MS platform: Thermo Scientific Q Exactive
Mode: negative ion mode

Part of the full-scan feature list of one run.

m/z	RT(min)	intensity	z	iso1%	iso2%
246.981	16.73	1.3e7	-	-	-
142.996	16.73	6.7e6	-	-	-
360.989	16.73	5.9e6	1	10	-
260.975	16.73	4.2e6	-	-	-
426.961	16.73	2.8e6	1	10	-
286.973	16.73	2.7e6	-	-	-
352.945	16.73	9.9e5	-	-	-
122.022	16.74	1.6e6	-	-	-
116.972	16.74	1.2e6	-	-	-
141.073	16.75	1.4e6	-	-	-
141.070	16.75	6.7e6	-	-	-
179.038	16.76	8.3e6	-	-	-
119.017	16.76	7.9e6	1	4	5
143.991	16.76	4.1e6	-	-	-
140.962	16.77	6.1e6	-	-	-
442.992	16.78	3.1e6	1	13	-
140.961	16.80	2.5e6	-	-	-
368.976	16.80	2.7e6	1	9	-
508.964	16.80	2.1e6	1	15	-
99.006	16.81	2.4e7	-	-	-
328.984	16.81	9.7e6	1	9	-
282.957	16.81	4.1e6	-	-	-
78.959	16.81	1.8e6	-	-	-
598.954	16.81	1.0e6	-	-	-
181.009	16.81	3.3e7	-	-	-
450.980	16.82	2.0e6	-	-	-
142.996	16.83	6.6e6	-	-	-
140.960	16.83	1.6e6	-	-	-
89.024	16.83	1.5e6	-	-	-
140.963	16.84	9.1e6	-	-	-
106.041	16.86	3.2e6	-	-	-
364.960	16.88	2.9e6	-	-	-
94.981	16.88	1.6e6	-	-	-
141.073	16.89	3.3e6	-	-	-
532.982	16.90	1.8e6	-	-	-
680.958	16.90	1.6e6	-	-	-
127.001	16.91	5.2e6	-	-	-
342.979	16.92	1.3e6	-	-	-
524.995	16.92	1.3e6	-	-	-
180.088	16.93	1.7e6	-	-	-
131.083	16.94	1.4e6	-	-	-
106.041	16.95	1.3e6	-	-	-
119.017	16.98	3.7e6	-	-	-
182.013	16.98	1.6e6	-	-	-
223.124	16.98	1.4e6	-	-	-
141.071	16.98	1.0e7	-	-	-
140.962	16.99	1.0e7	-	-	-
304.850	17.01	1.3e6	-	-	-
614.985	17.03	1.6e6	-	-	-
213.085	17.04	1.1e6	-	-	-
127.997	17.04	2.8e6	-	-	-
658.975	17.04	1.4e6	-	-	-
512.986	17.04	1.1e6	-	-	-
410.987	17.05	1.2e7	-	-	-
140.962	17.05	9.7e6	-	-	-
78.959	17.05	1.1e6	-	-	-
119.017	17.07	4.0e6	-	-	-
594.989	17.08	1.1e6	-	-	-
141.072	17.09	9.4e6	-	-	-
140.962	17.10	9.4e6	-	-	-
545.972	17.10	1.2e6	-	-	-
106.041	17.11	1.7e6	-	-	-
553.988	17.11	1.4e6	-	-	-
263.012	17.12	3.5e7	-	-	-
141.070	17.12	1.0e7	-	-	-
209.004	17.12	1.3e6	-	-	-
345.015	17.12	3.5e7	-	-	-
140.965	17.12	6.3e6	-	-	-
223.130	17.13	1.2e6	-	-	-
305.199	17.13	9.8e5	-	-	-
143.021	17.15	1.1e7	-	-	-
586.974	17.16	1.4e6	2	36	-
926.966	17.16	1.1e6	-	-	-
575.998	17.17	1.8e6	-	-	-
264.016	17.17	2.4e6	-	-	-
304.856	17.19	1.4e6	-	-	-
141.017	17.20	1.3e9	1	5	-
225.024	17.20	3.4e6	-	-	-
224.999	17.20	1.5e6	-	-	-
346.019	17.21	3.2e6	-	-	-
510.025	17.21	1.1e6	1	36	-
778.992	17.21	1.1e6	-	-	-
140.961	17.24	6.7e6	-	-	-
222.914	17.25	1.9e6	-	-	-
106.041	17.25	1.8e6	-	-	-
627.975	17.25	1.7e6	1	17	-
862.002	17.26	1.3e6	-	-	-
904.007	17.26	1.2e6	-	-	-
756.040	17.26	1.1e6	-	-	-
291.007	17.26	1.6e6	-	-	-
727.519	17.26	1.3e6	-	-	-
821.502	17.26	1.0e6	-	-	-
822.005	17.27	1.8e6	-	-	-
304.852	17.27	1.7e6	-	-	-
96.970	17.27	4.6e6	-	-	-
709.978	17.28	1.7e6	-	-	-
762.960	17.28	1.3e6	1	32	-
373.010	17.28	1.3e6	-	-	-
140.964	17.28	1.1e7	1	5	-
635.014	17.28	2.0e6	-	-	-
471.009	17.28	1.5e6	-	-	-
223.130	17.28	1.4e6	-	-	-
739.500	17.28	1.1e6	1	14	-
224.023	17.29	1.9e7	-	-	-
961.046	17.29	1.5e6	1	33	-
635.040	17.29	1.3e6	-	-	-
791.981	17.29	1.4e6	-	-	-
305.190	17.29	1.3e6	-	-	-
534.493	17.30	1.1e6	-	-	-
674.036	17.30	9.8e5	-	-	-
106.041	17.31	1.4e6	-	-	-
83.025	17.31	1.3e6	-	-	-
634.038	17.33	5.0e6	-	-	-
389.031	17.33	3.8e6	-	-	-
879.043	17.33	3.5e6	-	-	-
985.007	17.33	3.0e6	-	-	-
446.964	17.33	1.8e6	-	-	-
223.020	17.34	2.7e8	-	-	-
591.024	17.34	2.5e6	-	-	-
780.501	17.34	1.0e6	2	60	-
738.999	17.34	1.0e7	1	19	4
140.962	17.34	1.0e7	-	-	-
727.018	17.34	2.6e6	-	-	-
768.020	17.34	2.4e6	2	55	-
604.014	17.34	2.3e6	1	18	-
696.988	17.34	1.5e6	-	-	-
528.966	17.34	1.2e6	-	-	-
305.023	17.35	2.7e8	1	9	2
387.026	17.35	1.6e8	1	11	-
469.029	17.35	8.6e7	1	13	3
551.032	17.35	5.0e7	1	15	4
633.035	17.35	2.7e7	-	-	-
427.018	17.35	1.7e7	1	11	3
715.038	17.35	1.6e7	1	24	5
574.993	17.35	1.3e7	-	-	-
656.996	17.35	1.2e7	1	19	5
492.990	17.35	1.0e7	-	-	-
509.021	17.35	8.1e6	-	-	-
797.041	17.35	7.6e6	1	24	-
821.002	17.35	7.0e6	-	-	-
903.005	17.35	4.6e6	-	-	-
553.011	17.35	4.0e6	-	-	-
615.995	17.35	3.9e6	2	45	-
645.015	17.35	3.0e6	1	20	-
697.997	17.35	3.0e6	2	50	-
780.000	17.35	2.4e6	1	26	-
809.021	17.35	2.1e6	1	20	-
668.977	17.35	1.8e6	-	-	-
750.980	17.35	1.6e6	2	46	-
575.494	17.35	1.6e6	-	-	-
657.497	17.35	1.6e6	-	-	-
850.022	17.35	1.5e6	-	-	-
844.963	17.35	1.5e6	-	-	-
411.991	17.35	1.3e6	-	-	-
832.982	17.35	1.2e6	1	34	-
891.024	17.35	1.0e6	-	-	-
809.522	17.35	9.9e5	-	-	-
880.045	17.35	9.9e5	1	37	-
533.991	17.35	3.4e6	-	-	-
686.017	17.35	2.8e6	2	50	-
563.013	17.35	1.1e6	-	-	-
986.009	17.35	1.0e6	1	15	-
143.023	17.35	9.6e5	-	-	-
645.516	17.36	1.2e6	-	-	-
141.071	17.37	1.0e7	-	-	-
140.964	17.38	9.9e6	-	-	-
306.019	17.38	1.2e6	-	-	-
493.995	17.39	1.4e6	-	-	-
746.986	17.39	1.3e6	1	24	-
813.014	17.39	1.3e6	-	-	-
694.004	17.39	9.9e5	2	42	-
141.069	17.39	8.1e6	-	-	-
223.124	17.39	1.4e6	-	-	-
305.190	17.39	1.1e6	-	-	-
582.980	17.40	1.9e6	1	16	-
664.983	17.40	1.4e6	2	44	-
836.977	17.40	1.3e6	1	31	-
623.982	17.40	1.3e6	1	25	-
705.985	17.40	1.0e6	2	50	-
403.000	17.41	1.6e7	1	10	-
140.963	17.41	1.1e7	-	-	-
485.003	17.41	1.0e7	1	15	8
567.006	17.41	6.3e6	1	16	9
649.009	17.41	4.0e6	-	-	-
672.970	17.41	2.7e6	1	17	11
731.012	17.41	2.6e6	1	21	11
754.974	17.41	2.3e6	1	20	-
320.997	17.41	2.0e7	1	10	6
140.966	17.41	2.2e6	-	-	-
500.977	17.42	1.2e6	-	-	-
140.961	17.43	5.5e6	-	-	-
590.967	17.43	2.7e6	-	-	-
418.974	17.43	1.1e6	1	11	19
360.989	17.43	6.4e6	1	10	-
278.986	17.43	5.0e6	1	9	8
442.992	17.43	3.6e6	-	-	-
508.964	17.43	2.5e6	-	-	-
78.959	17.43	1.6e6	-	-	-
524.995	17.43	1.4e6	1	15	5
336.971	17.43	1.1e6	-	-	-
598.954	17.43	9.9e5	-	-	-
238.994	17.44	9.8e6	1	9	10
156.991	17.44	4.4e7	1	4	7
142.996	17.44	6.4e6	1	5	-
179.038	17.45	8.3e6	1	5	4
119.017	17.45	7.7e6	1	4	3
426.961	17.45	2.8e6	-	-	-
344.958	17.45	3.0e6	1	9	7
196.983	17.46	1.6e6	-	-	-
246.981	17.46	1.4e7	1	5	-
262.955	17.46	3.3e6	1	7	9
368.976	17.46	2.9e6	1	8	-
286.973	17.47	3.4e6	-	-	-
154.062	17.48	1.0e6	1	14	-
352.945	17.48	1.4e6	-	-	-
146.966	17.49	4.0e6	-	-	-
106.041	17.49	3.4e6	1	6	-
220.944	17.50	1.2e6	-	-	-
204.970	17.50	5.6e6	-	-	-
141.072	17.50	2.1e6	-	-	-
100.986	17.51	1.1e6	-	-	-
144.975	17.52	9.5e5	-	-	-
270.942	17.52	2.0e6	-	-	-
228.931	17.52	1.0e6	-	-	-
176.983	17.53	2.4e6	1	2	-
200.954	17.53	1.1e6	-	-	-
188.939	17.53	9.7e5	-	-	-
162.960	17.54	2.0e6	-	-	-
131.083	17.54	1.4e6	-	-	-
140.964	17.59	1.5e6	-	-	-
100.986	17.64	1.3e6	-	-	-
141.071	17.65	1.5e6	1	5	-
105.989	17.66	2.7e6	-	-	-
140.963	17.68	1.4e6	1	4	-
75.008	17.81	1.1e6	-	-	-
78.959	17.89	4.4e6	-	-	-
106.041	17.91	1.9e6	-	-	-
94.981	17.94	8.1e6	-	-	-
119.017	17.94	1.8e6	-	-	-
96.970	17.96	2.5e7	-	-	-
145.098	17.96	1.0e7	-	-	-
155.002	17.96	8.1e6	-	-	-
89.024	17.96	3.1e6	-	-	-
